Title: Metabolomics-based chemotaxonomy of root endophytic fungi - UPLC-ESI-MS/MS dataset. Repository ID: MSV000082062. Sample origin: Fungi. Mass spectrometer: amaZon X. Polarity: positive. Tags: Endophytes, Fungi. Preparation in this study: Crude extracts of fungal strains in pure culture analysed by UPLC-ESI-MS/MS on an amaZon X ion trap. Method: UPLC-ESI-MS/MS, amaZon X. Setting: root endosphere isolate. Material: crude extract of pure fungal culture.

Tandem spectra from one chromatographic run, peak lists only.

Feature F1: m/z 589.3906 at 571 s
50-100% at m/z 571.0360.
15-50% at m/z 572.0266.
4-15% at m/z 557.0383	558.0608	573.0153.
0-4% at m/z 545.0422	561.1344.

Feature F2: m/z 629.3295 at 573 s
50-100% at m/z 611.0844.
15-50% at m/z 571.1573	593.0714	594.1580	612.1133.
4-15% at m/z 397.0653	567.0265	572.1558	583.0514	584.1434.

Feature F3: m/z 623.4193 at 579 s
50-100% at m/z 423.1842	477.2223	551.1698	569.1779.
15-50% at m/z 369.0883	495.2162	552.2017.
4-15% at m/z 424.1756	478.2143	496.2846.

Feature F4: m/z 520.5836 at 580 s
50-100% at m/z 184.0351	502.2729.
15-50% at m/z 503.2437.
4-15% at m/z 185.1105	504.2351.
0-4% at m/z 333.1586	474.4823	475.9880	477.0000	486.9906.

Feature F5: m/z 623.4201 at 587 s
50-100% at m/z 419.2561	423.1199	577.3279	604.4331	605.0532.
15-50% at m/z 512.9891	579.0393	586.1129	605.2895	606.1943.

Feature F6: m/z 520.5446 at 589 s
50-100% at m/z 502.2882.
15-50% at m/z 184.0170	503.2975.
4-15% at m/z 474.1026	494.0389	501.1103	504.1237.
0-4% at m/z 365.1297	404.3130	477.2718.

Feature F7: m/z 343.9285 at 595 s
50-100% at m/z 187.1257	240.2104	295.0862	296.3022	297.1921	326.3431.
15-50% at m/z 184.1827	252.9959	300.3231	314.3347.

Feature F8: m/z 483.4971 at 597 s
50-100% at m/z 210.0979	313.2659	467.2876.
15-50% at m/z 198.0112	277.1476	365.0775	383.1910	427.2667	465.1798	466.3463.

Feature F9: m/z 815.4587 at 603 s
50-100% at m/z 797.1270	798.0869.
15-50% at m/z 524.0989	796.2119.
4-15% at m/z 506.1226	507.1033	525.1022	779.1642	795.1849	799.1593.

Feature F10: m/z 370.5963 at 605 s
50-100% at m/z 116.1303.
15-50% at m/z 280.2130	298.2316	352.4090.
4-15% at m/z 203.1030	324.2009	324.3494	335.3815	353.1726.
0-4% at m/z 205.1175.

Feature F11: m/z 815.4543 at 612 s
50-100% at m/z 523.0370	524.0239	541.0201	797.0419.
15-50% at m/z 525.0192	542.0217	556.9769	796.0779	798.0162.
4-15% at m/z 511.0295.

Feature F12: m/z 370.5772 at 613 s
50-100% at m/z 116.0723	120.0556	326.3842	353.4273.
15-50% at m/z 268.2387	322.1161	335.3043	347.6911	351.2629	353.1783.

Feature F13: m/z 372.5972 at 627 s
50-100% at m/z 116.1211	300.2525.
15-50% at m/z 282.2806	301.2855	354.3262.
4-15% at m/z 117.1232	265.2096	283.3177	336.4098	355.2467.

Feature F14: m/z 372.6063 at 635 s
50-100% at m/z 283.2919	300.2565.
15-50% at m/z 282.2579	284.2465	301.2521	354.2986.
4-15% at m/z 310.2564	336.3214	353.2134	355.3479.

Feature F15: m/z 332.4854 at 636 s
50-100% at m/z 313.1966.
15-50% at m/z 295.1567	314.1948.
4-15% at m/z 189.1771	191.1474	203.1327	221.1447	240.2899	277.1622	296.1619.

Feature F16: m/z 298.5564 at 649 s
50-100% at m/z 279.2575.
15-50% at m/z 111.0531	183.0619	270.3346	279.0215.
4-15% at m/z 132.0837	222.0537	256.3031	268.1555.
0-4% at m/z 139.0791.

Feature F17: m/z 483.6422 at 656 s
50-100% at m/z 217.1080	251.1927	353.1654	371.1685.
15-50% at m/z 139.0101	218.1534	277.1222	307.0752	354.1141	372.1575.

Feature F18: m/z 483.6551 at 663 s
50-100% at m/z 465.3412.
15-50% at m/z 217.0985	251.1394	277.1688	353.2252	354.1037	359.1971	371.1395	464.2771.
4-15% at m/z 439.0386.

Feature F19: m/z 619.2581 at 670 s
50-100% at m/z 499.3521.
15-50% at m/z 500.3230.
4-15% at m/z 203.1868	273.1000	311.1805	329.1813	539.3452	583.1616	599.1733	601.1735.

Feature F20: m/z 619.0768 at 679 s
50-100% at m/z 583.2034	599.1788	601.1417.
15-50% at m/z 272.9930	414.9858	499.4112	581.1499	582.0792	600.1675	602.1841.

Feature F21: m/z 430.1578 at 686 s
50-100% at m/z 311.2649.
15-50% at m/z 312.2729.
4-15% at m/z 283.2036	309.2000	411.2540	412.3765.
0-4% at m/z 260.9736	309.3693	310.0862	342.9935.

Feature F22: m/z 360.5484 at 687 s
50-100% at m/z 268.2939.
15-50% at m/z 269.2389	324.2828.
4-15% at m/z 295.1783	317.9795	341.1905	342.1407	342.2745	343.1537	344.1155.

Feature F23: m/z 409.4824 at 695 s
50-100% at m/z 267.1514.
15-50% at m/z 213.0762	251.1337	265.1112	268.1364	309.1644	321.1618	391.2755.
4-15% at m/z 263.1237	310.2100.

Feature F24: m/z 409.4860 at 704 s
50-100% at m/z 267.1223	390.2780	391.2772.
15-50% at m/z 197.0397	319.2222	321.3010	339.1339	378.1449	392.2809	393.2864.

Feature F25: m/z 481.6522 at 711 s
50-100% at m/z 283.1577	355.1600	465.2656.
15-50% at m/z 356.1541	463.2042.
4-15% at m/z 344.1163	355.2685	435.1837	464.4602	466.2291.

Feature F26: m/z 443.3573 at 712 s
50-100% at m/z 311.2329	398.2696	423.4348	424.2446	425.2074	426.2839.
15-50% at m/z 207.1158	269.1010	298.3164	364.2395.

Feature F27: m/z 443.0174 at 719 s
50-100% at m/z 423.2680.
15-50% at m/z 405.2788	424.2620	425.3263.
4-15% at m/z 173.0957	205.1161	219.0385	277.1674	299.1107	395.2029.

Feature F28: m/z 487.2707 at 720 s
50-100% at m/z 441.2186.
15-50% at m/z 423.2430	427.2044	442.3617	446.1340	467.3586	468.3529	469.3054	470.3197.
4-15% at m/z 464.8008.

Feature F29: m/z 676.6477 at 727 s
50-100% at m/z 336.1431	563.2441.
15-50% at m/z 337.1034	350.1529	449.2571	463.2144	549.2477	564.2458.
4-15% at m/z 351.1426	550.2120.

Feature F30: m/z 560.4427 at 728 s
50-100% at m/z 427.2960	542.2895.
15-50% at m/z 391.2965	393.2447	401.2913	409.3487	428.2596	543.2438.
4-15% at m/z 375.2727	381.2477.

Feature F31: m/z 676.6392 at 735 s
50-100% at m/z 336.1839	563.3032.
15-50% at m/z 337.1428	350.1670	449.2434	463.2758	481.2452	549.3221	564.3546	657.2637.

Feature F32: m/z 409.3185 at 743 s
50-100% at m/z 211.1163	269.1657.
15-50% at m/z 183.0903	267.1627	270.1058	295.1295	391.2480.
4-15% at m/z 199.0826	212.0672	285.1253.

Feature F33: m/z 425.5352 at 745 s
50-100% at m/z 310.1335	407.2179.
15-50% at m/z 231.1193	301.1258	339.1641	402.4201	406.1634	408.2275.
4-15% at m/z 311.0493	389.2428.

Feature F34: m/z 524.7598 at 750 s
50-100% at m/z 313.2485	359.1694.
15-50% at m/z 314.2587	359.6782	360.1443.
4-15% at m/z 240.0767	358.1691	360.6738	387.0264	479.3669.

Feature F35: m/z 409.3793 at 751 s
50-100% at m/z 211.1342	269.1220	391.2546.
15-50% at m/z 267.0449	283.2012	285.0914.
4-15% at m/z 212.0976	275.1881	390.2693	407.3807.

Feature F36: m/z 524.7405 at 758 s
50-100% at m/z 327.1272.
15-50% at m/z 268.0815	283.1928	385.1475	477.1371	479.4073	480.3208	489.0085	505.2214	507.3290.

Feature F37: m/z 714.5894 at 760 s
50-100% at m/z 668.3185	669.3610	696.3080.
15-50% at m/z 431.2674	433.2889	542.2519	671.7848	695.3033	697.1830	697.4445.

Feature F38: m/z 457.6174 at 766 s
50-100% at m/z 366.4001.
15-50% at m/z 212.2265	367.4543.
4-15% at m/z 362.2719	376.0931	421.1781	422.2830	438.3264	439.3242	440.2932.

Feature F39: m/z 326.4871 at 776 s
50-100% at m/z 186.1880.
4-15% at m/z 184.2075	187.1446.
0-4% at m/z 199.0169.

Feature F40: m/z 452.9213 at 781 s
50-100% at m/z 312.3805.
15-50% at m/z 309.1366	313.3554	411.1812	413.1671.
4-15% at m/z 184.1984	295.1279	325.0869	431.8826	433.8889.

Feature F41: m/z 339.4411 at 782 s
50-100% at m/z 321.2872.
15-50% at m/z 303.3187	322.2554.
4-15% at m/z 185.1071	199.1601	227.1547	241.1903	251.2380	255.1721	304.2770.

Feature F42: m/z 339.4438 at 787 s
50-100% at m/z 321.2626.
15-50% at m/z 303.2402	304.3021.
4-15% at m/z 185.0713	197.2311	199.1258	241.1651	255.2570	320.9433	321.7698.

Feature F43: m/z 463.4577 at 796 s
50-100% at m/z 355.1674	445.2284.
15-50% at m/z 329.2644	355.2877	417.1699	444.3294	446.3533	447.3139	457.1399.
4-15% at m/z 378.9899.

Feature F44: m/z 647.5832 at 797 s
50-100% at m/z 441.2526.
15-50% at m/z 329.1626	347.1532	385.2240	442.2804	591.3918	592.3467.
4-15% at m/z 235.0674	527.3390	611.3960.

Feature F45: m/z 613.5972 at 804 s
50-100% at m/z 313.2329	331.1785	332.0972	355.1790	542.2649	553.1126	555.2462	594.2332	594.9725	597.5707.

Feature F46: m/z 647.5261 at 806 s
50-100% at m/z 441.2561	527.3790.
15-50% at m/z 385.2235	528.3642	591.3243	599.4689	645.3542.
4-15% at m/z 347.1666	442.2814	601.3547.

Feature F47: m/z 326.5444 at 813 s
50-100% at m/z 186.2193.
15-50% at m/z 187.1606.
4-15% at m/z 184.1003.
0-4% at m/z 124.9987	296.2772.

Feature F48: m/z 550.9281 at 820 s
50-100% at m/z 294.2371.
15-50% at m/z 295.2425	300.2408.
4-15% at m/z 282.3121	301.2591	370.2463	532.5309	533.4982.

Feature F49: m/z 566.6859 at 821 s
50-100% at m/z 341.2955	387.2291.
15-50% at m/z 342.2454	387.7154	388.2188	388.7397.
4-15% at m/z 359.2557	385.6659	507.2722	551.2312.

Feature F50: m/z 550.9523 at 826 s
50-100% at m/z 294.2479.
15-50% at m/z 295.2298	300.2468	507.3746.
4-15% at m/z 282.2750	296.2762	343.1094	513.2131	532.4417	533.2786.

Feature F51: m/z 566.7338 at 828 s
50-100% at m/z 551.3450.
15-50% at m/z 511.3924	548.4805	550.5939.
4-15% at m/z 296.3434	327.1335	357.1998	409.0768	498.9879	549.4423.

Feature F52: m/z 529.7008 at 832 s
50-100% at m/z 360.3947.
15-50% at m/z 483.3063.
4-15% at m/z 235.0752	313.2100	361.1261	361.3617	417.2243	482.2094	487.4036	510.4523.

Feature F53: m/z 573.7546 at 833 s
50-100% at m/z 538.4395	556.4762.
15-50% at m/z 394.3007	433.2981	527.3331	539.5306	554.4521	555.3384	557.5787.
4-15% at m/z 515.1156.

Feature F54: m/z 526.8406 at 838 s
50-100% at m/z 270.2646.
15-50% at m/z 300.2626.
4-15% at m/z 271.2686	282.3043	301.2903	508.5308.

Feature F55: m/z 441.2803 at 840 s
50-100% at m/z 216.0933	422.1252	422.3950	423.3071	424.2636.
15-50% at m/z 271.0694	332.9908	345.1911	395.3315	421.2764.

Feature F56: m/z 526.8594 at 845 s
50-100% at m/z 270.2917.
15-50% at m/z 271.2403	300.2861.
4-15% at m/z 282.2522	301.3016	508.4831	509.4614.
0-4% at m/z 283.2739	327.1486.

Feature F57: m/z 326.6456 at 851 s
50-100% at m/z 186.1977.
4-15% at m/z 187.1845	284.2548.

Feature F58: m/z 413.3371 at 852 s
50-100% at m/z 301.1042.
4-15% at m/z 170.9340	188.9691	302.0442	394.3164	395.1691.
0-4% at m/z 133.1597	217.1607.

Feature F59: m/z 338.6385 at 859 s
50-100% at m/z 303.2914	321.2849.
15-50% at m/z 304.2885	322.2787.
4-15% at m/z 135.1056	149.1527	163.1676	191.1524	233.2343	240.2145.

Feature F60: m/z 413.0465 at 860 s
50-100% at m/z 393.2838.
15-50% at m/z 394.2774.
4-15% at m/z 173.1223	189.0532	267.1474	268.1364	269.1703	301.0898	309.1926	395.2900.
